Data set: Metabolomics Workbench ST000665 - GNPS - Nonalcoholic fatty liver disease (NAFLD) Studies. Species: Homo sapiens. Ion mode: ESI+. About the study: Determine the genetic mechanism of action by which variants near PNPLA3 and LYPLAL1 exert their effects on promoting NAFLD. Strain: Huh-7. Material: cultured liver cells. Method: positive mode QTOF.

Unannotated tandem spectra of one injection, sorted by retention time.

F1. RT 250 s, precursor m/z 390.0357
• 195.0374 [100]
• 196.0395 [86]
• 116.9691 [49]
• 149.0217 [41]
• 372.0609 [38]
• 117.9732 [30]
• 134.9758 [11]
• 355.3208 [11]

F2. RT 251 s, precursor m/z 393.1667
• 149.0235 [100]
• 150.0267 [95]
• 151.0284 [58]
• 168.0371 [13]
• 167.0338 [12]
• 169.0385 [9]
• 281.1649 [9]
• 280.1625 [5]
• 71.0868 [5]
• 57.0720 [4]
• 113.1325 [3]
• 263.1554 [2]
• 114.1359 [2]
• 121.0283 [2]

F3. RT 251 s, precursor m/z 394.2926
• 151.0280 [100]
• 150.0265 [81]
• 149.0230 [67]
• 394.2932 [41]
• 152.0304 [33]
• 169.0387 [15]
• 168.0372 [10]
• 282.1688 [9]
• 167.0332 [5]
• 71.0881 [5]
• 281.1652 [5]
• 170.0414 [5]
• 57.0723 [4]
• 121.0301 [3]

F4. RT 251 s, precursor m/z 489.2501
• 489.2451 [100]
• 317.1078 [59]
• 204.9794 [46]
• 335.1184 [32]
• 160.9919 [19]
• 273.1184 [17]
• 291.1224 [16]
• 195.0312 [14]
• 161.0030 [7]
• 353.1227 [7]
• 350.8853 [7]
• 99.0920 [6]
• 377.1390 [5]
• 98.0998 [5]

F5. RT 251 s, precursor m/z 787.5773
• 787.5756 [100]
• 397.2937 [77]
• 415.3048 [12]
• 285.1661 [7]
• 769.5153 [4]
• 173.0407 [4]
• 184.0738 [4]
• 769.5592 [3]
• 628.5260 [2]
• 396.2967 [2]
• 380.2165 [2]

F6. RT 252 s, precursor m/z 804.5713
• 414.2709 [100]
• 413.2664 [99]
• 301.1406 [3]

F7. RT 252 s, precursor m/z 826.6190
• 436.3417 [100]
• 391.2839 [43]
• 149.0222 [8]
• 279.1617 [5]
• 808.5453 [4]
• 414.2680 [3]

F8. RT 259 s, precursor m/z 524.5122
• 425.4091 [100]
• 524.5140 [38]
• 226.2162 [30]
• 243.2433 [14]
• 225.2321 [12]
• 254.2483 [6]
• 198.1849 [5]
• 100.1128 [4]
• 271.2742 [4]
• 253.2636 [3]
• 197.2011 [2]
• 215.2095 [2]

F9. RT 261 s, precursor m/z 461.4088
• 461.4118 [100]
• 59.0629 [56]
• 195.0363 [30]
• 184.0773 [17]
• 149.1315 [12]
• 217.0175 [11]
• 301.1445 [10]
• 444.3771 [9]
• 416.2199 [9]
• 459.8403 [8]
• 401.3594 [7]
• 444.2874 [7]
• 426.3676 [7]
• 383.3181 [7]

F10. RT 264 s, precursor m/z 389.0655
• 195.0361 [100]
• 116.9681 [32]
• 371.0543 [20]
• 389.0647 [6]
• 134.9787 [4]

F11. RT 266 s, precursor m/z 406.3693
• 406.3664 [100]
• 207.0310 [10]
• 223.0611 [10]
• 281.0517 [8]
• 195.0346 [6]
• 149.0440 [5]
• 196.0448 [4]
• 116.9655 [4]
• 389.3331 [4]
• 371.3268 [4]
• 297.0807 [3]
• 364.1897 [3]
• 150.0262 [3]
• 371.3010 [2]

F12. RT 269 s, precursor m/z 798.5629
• 798.5546 [100]
• 780.5399 [44]
• 639.4976 [15]
• 184.0734 [14]
• 657.5082 [3]
• 339.2918 [2]
• 762.5136 [1]
• 299.2566 [1]
• 739.4916 [1]
• 385.2754 [1]

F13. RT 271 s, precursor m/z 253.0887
• 195.0365 [100]
• 116.9682 [68]
• 59.0627 [40]
• 253.0912 [13]
• 134.9788 [5]
• 114.9526 [3]
• 88.9372 [3]
• 152.9900 [2]

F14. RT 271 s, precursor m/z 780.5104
• 780.5154 [100]
• 762.5053 [65]
• 621.4863 [49]
• 639.5103 [24]
• 441.9799 [8]
• 597.4393 [5]
• 639.4796 [4]
• 184.0698 [4]
• 737.4686 [3]
• 722.5171 [3]
• 591.4845 [2]
• 291.2258 [2]
• 462.3058 [2]
• 353.2750 [1]

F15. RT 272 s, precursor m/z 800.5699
• 800.5692 [100]
• 782.5561 [57]
• 184.0732 [16]
• 641.5058 [9]
• 764.5268 [5]
• 623.5087 [2]
• 659.5156 [2]
• 517.3851 [1]
• 463.3387 [1]
• 339.2922 [1]

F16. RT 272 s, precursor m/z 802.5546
• 802.5607 [100]
• 784.5624 [28]
• 184.0739 [13]
• 643.5308 [8]
• 766.5363 [3]
• 661.4769 [3]
• 784.4868 [2]
• 661.5392 [2]
• 766.5123 [1]
• 643.4643 [1]
• 634.4279 [1]
• 620.3724 [1]
• 185.0783 [1]
• 617.5327 [1]

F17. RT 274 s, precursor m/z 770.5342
• 770.5316 [100]
• 752.5182 [17]
• 184.0718 [14]
• 587.4622 [9]
• 711.4590 [9]
• 611.4924 [2]
• 585.5013 [1]
• 629.5272 [1]
• 611.4699 [1]
• 629.4817 [1]
• 238.9996 [1]
• 338.3404 [1]
• 433.1302 [1]
• 361.2786 [1]

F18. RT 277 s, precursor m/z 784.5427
• 784.5478 [100]
• 766.5246 [27]
• 184.0723 [16]
• 625.5138 [13]
• 766.5539 [9]
• 725.4617 [8]
• 643.5222 [7]
• 339.2886 [5]
• 601.4708 [4]
• 643.4992 [3]
• 338.3464 [2]
• 643.5428 [2]
• 601.4921 [2]
• 447.3492 [1]

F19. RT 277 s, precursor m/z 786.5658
• 786.5666 [100]
• 768.5496 [71]
• 184.0724 [24]
• 769.5054 [7]
• 361.2709 [6]
• 311.2553 [6]
• 363.2871 [4]
• 627.5026 [3]
• 750.5010 [3]
• 645.5253 [2]
• 363.3034 [2]
• 309.2386 [2]
• 601.5273 [2]
• 627.4678 [2]

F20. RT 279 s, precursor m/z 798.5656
• 798.5592 [100]
• 780.5533 [93]
• 184.0734 [24]
• 639.4990 [5]
• 739.4873 [4]
• 615.4930 [2]
• 657.4995 [2]

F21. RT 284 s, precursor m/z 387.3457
• 195.0333 [100]
• 193.0229 [76]
• 369.3419 [56]
• 327.0810 [38]
• 327.1013 [26]
• 370.1318 [23]
• 264.9419 [16]
• 116.9748 [13]
• 114.9565 [10]
• 97.1030 [10]
• 132.9645 [8]
• 295.2910 [8]
• 369.0294 [7]
• 193.0584 [7]

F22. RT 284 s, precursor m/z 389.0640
• 195.0360 [100]
• 116.9680 [29]
• 371.0531 [21]
• 389.0650 [7]
• 134.9782 [4]
• 329.0104 [2]

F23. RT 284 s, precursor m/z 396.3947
• 59.0627 [100]
• 149.0235 [25]
• 396.3967 [24]
• 379.2136 [9]
• 249.0781 [4]
• 261.1540 [3]
• 113.1330 [3]
• 379.2390 [2]

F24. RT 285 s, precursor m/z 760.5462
• 760.5536 [100]
• 742.5339 [42]
• 184.0730 [20]
• 601.5079 [10]
• 619.5281 [3]
• 701.4427 [1]
• 571.4661 [1]
• 339.2941 [1]
• 341.3017 [1]

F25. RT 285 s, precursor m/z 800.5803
• 800.5740 [100]
• 782.5671 [76]
• 184.0729 [25]
• 641.5148 [13]
• 764.5189 [4]
• 659.5159 [2]
• 341.3048 [2]

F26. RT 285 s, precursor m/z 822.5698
• 822.5612 [100]
• 804.5513 [13]
• 184.0730 [10]
• 639.4903 [5]
• 763.4841 [4]
• 663.5008 [2]
• 779.4827 [2]
• 681.5176 [1]
• 761.4651 [1]
• 681.4932 [1]

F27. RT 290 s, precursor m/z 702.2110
• 702.2130 [100]
• 355.0688 [84]
• 371.1001 [74]
• 429.0889 [58]
• 445.1195 [47]
• 341.0182 [33]
• 281.0517 [23]
• 223.0644 [19]
• 266.9973 [16]
• 667.1764 [13]
• 297.0836 [10]
• 207.0313 [6]
• 519.1405 [4]
• 315.0907 [3]

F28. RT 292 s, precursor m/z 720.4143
• 720.4141 [100]
• 184.0732 [34]
• 100.1123 [10]
• 621.3018 [5]
• 185.0763 [4]
• 662.5461 [2]
• 702.5576 [2]
• 702.5816 [2]
• 561.5035 [2]
• 621.3181 [1]
• 718.2477 [1]
• 703.4636 [1]
• 83.0869 [1]
• 124.9999 [1]

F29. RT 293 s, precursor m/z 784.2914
• 766.5325 [100]
• 625.5140 [42]
• 784.2928 [23]
• 184.0729 [23]
• 643.5294 [10]
• 765.5346 [5]
• 624.5012 [5]
• 100.1124 [3]
• 339.2931 [3]
• 699.4756 [3]
• 623.5109 [3]
• 721.5135 [2]
• 726.5228 [2]
• 601.4818 [2]

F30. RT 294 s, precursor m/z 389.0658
• 195.0359 [100]
• 116.9682 [28]
• 371.0533 [21]
• 389.0657 [7]
• 134.9782 [4]
• 152.9889 [2]
